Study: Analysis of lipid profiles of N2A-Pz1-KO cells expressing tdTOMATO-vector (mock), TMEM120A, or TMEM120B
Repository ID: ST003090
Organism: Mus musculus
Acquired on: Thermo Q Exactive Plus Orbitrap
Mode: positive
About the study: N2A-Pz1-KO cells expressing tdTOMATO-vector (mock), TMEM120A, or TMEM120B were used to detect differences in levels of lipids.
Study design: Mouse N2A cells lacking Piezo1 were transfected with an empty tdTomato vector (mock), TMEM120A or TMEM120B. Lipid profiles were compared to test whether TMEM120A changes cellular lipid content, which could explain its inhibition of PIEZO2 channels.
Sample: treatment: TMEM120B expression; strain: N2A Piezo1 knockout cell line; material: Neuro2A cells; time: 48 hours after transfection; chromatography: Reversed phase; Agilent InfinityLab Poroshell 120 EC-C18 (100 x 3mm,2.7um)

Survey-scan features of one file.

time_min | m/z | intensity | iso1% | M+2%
10.43 | 326.305 | 1.4e5 | - | -
10.43 | 454.329 | 8.5e4 | - | -
10.44 | 505.309 | 3.7e5 | 13 | -
10.44 | 435.346 | 2.1e5 | 24 | -
10.44 | 494.172 | 8.9e4 | 38 | -
10.44 | 718.462 | 7.4e5 | 40 | 8
10.44 | 554.321 | 2.1e5 | - | -
10.44 | 526.287 | 1.8e5 | - | -
10.44 | 321.242 | 1.3e5 | - | -
10.44 | 665.457 | 1.3e5 | - | -
10.44 | 726.490 | 1.3e5 | 31 | -
10.44 | 588.342 | 1.1e5 | 39 | -
10.45 | 427.281 | 2.3e5 | - | -
10.45 | 520.340 | 1.9e5 | - | -
10.45 | 654.470 | 1.4e5 | 41 | -
10.45 | 522.391 | 1.1e5 | 34 | -
10.45 | 405.299 | 9.9e4 | - | -
10.46 | 422.326 | 3.7e5 | - | -
10.46 | 805.286 | 9.2e4 | - | -
10.47 | 344.261 | 1.7e5 | - | -
10.47 | 423.350 | 9.4e4 | - | -
10.50 | 405.320 | 3.0e5 | 26 | -
10.50 | 423.329 | 1.1e5 | - | -
10.51 | 422.347 | 4.1e5 | - | -
10.51 | 427.302 | 6.5e5 | 27 | -
10.51 | 554.462 | 1.6e5 | 35 | -
10.51 | 621.310 | 1.3e5 | 33 | -
10.52 | 487.360 | 6.3e5 | 32 | -
10.52 | 465.378 | 2.6e5 | - | -
10.52 | 332.315 | 1.9e5 | - | -
10.53 | 353.229 | 2.0e5 | 26 | -
10.54 | 367.320 | 1.1e5 | - | -
10.55 | 320.258 | 6.7e5 | 23 | -
10.55 | 482.404 | 2.3e5 | 29 | 17
10.55 | 989.655 | 8.6e4 | - | -
10.56 | 348.274 | 7.6e5 | - | -
10.56 | 349.314 | 5.6e5 | - | -
10.56 | 376.342 | 3.3e5 | 23 | -
10.56 | 337.271 | 3.2e5 | - | -
10.56 | 745.481 | 1.1e5 | - | -
10.57 | 369.240 | 1.9e5 | 25 | -
10.57 | 374.307 | 1.5e5 | - | -
10.57 | 434.420 | 9.7e4 | - | -
10.57 | 683.542 | 1.2e5 | 50 | -
10.57 | 610.371 | 8.2e4 | 43 | -
10.58 | 325.213 | 2.3e5 | 25 | -
10.58 | 379.262 | 1.7e5 | 25 | -
10.58 | 668.449 | 1.7e5 | - | -
10.58 | 327.336 | 1.7e5 | - | -
10.58 | 349.277 | 1.5e5 | - | -
10.58 | 620.391 | 9.7e4 | - | -
10.59 | 1015.671 | 1.1e5 | - | -
10.59 | 622.407 | 8.6e4 | - | -
10.60 | 315.289 | 2.7e5 | - | -
10.60 | 628.194 | 1.2e5 | 46 | -
10.61 | 744.478 | 2.8e5 | - | -
10.61 | 305.264 | 9.7e4 | - | -
10.62 | 678.470 | 2.5e5 | - | -
10.62 | 690.469 | 1.6e5 | 48 | -
10.63 | 552.303 | 3.5e5 | 32 | -
10.63 | 510.435 | 1.8e5 | 31 | -
10.63 | 738.461 | 1.2e5 | - | -
10.63 | 681.494 | 9.7e4 | - | -
10.63 | 304.261 | 4.5e5 | - | -
10.63 | 666.470 | 1.4e5 | 45 | -
10.63 | 724.446 | 1.2e5 | 45 | -
10.64 | 654.368 | 1.5e5 | 42 | -
10.64 | 337.282 | 1.3e5 | - | -
10.65 | 558.355 | 2.9e5 | 31 | -
10.65 | 314.305 | 2.2e5 | 26 | -
10.65 | 532.328 | 9.5e4 | - | -
10.66 | 659.481 | 1.1e5 | 65 | -
10.67 | 668.486 | 1.5e5 | 41 | -
10.70 | 453.318 | 1.9e5 | 27 | -
10.70 | 637.468 | 1.2e5 | 37 | -
10.70 | 321.278 | 1.2e5 | 25 | -
10.71 | 303.289 | 1.9e5 | - | -
10.72 | 538.386 | 3.0e5 | 28 | -
10.72 | 679.473 | 1.0e5 | - | -
10.72 | 411.252 | 9.2e4 | - | -
10.73 | 576.402 | 6.5e5 | 36 | 6
10.73 | 598.384 | 1.5e5 | - | -
10.73 | 590.441 | 1.0e5 | - | -
10.73 | 426.357 | 9.2e4 | - | -
10.74 | 594.376 | 1.6e5 | 31 | -
10.74 | 320.315 | 1.3e5 | - | -
10.74 | 358.310 | 1.1e5 | - | -
10.74 | 637.969 | 9.3e4 | - | -
10.75 | 386.325 | 6.0e5 | - | -
10.75 | 364.343 | 4.4e5 | - | -
10.75 | 381.299 | 2.3e5 | 28 | -
10.75 | 325.271 | 1.4e5 | 18 | -
10.75 | 615.454 | 1.2e5 | 76 | -
10.75 | 648.423 | 1.0e5 | 39 | -
10.75 | 346.332 | 9.9e4 | - | -
10.75 | 456.404 | 8.6e4 | 30 | -
10.76 | 398.326 | 6.0e5 | 21 | -
10.76 | 403.281 | 4.8e5 | 25 | 40
10.76 | 606.410 | 3.6e5 | 32 | 9
10.76 | 562.350 | 1.6e5 | 28 | -
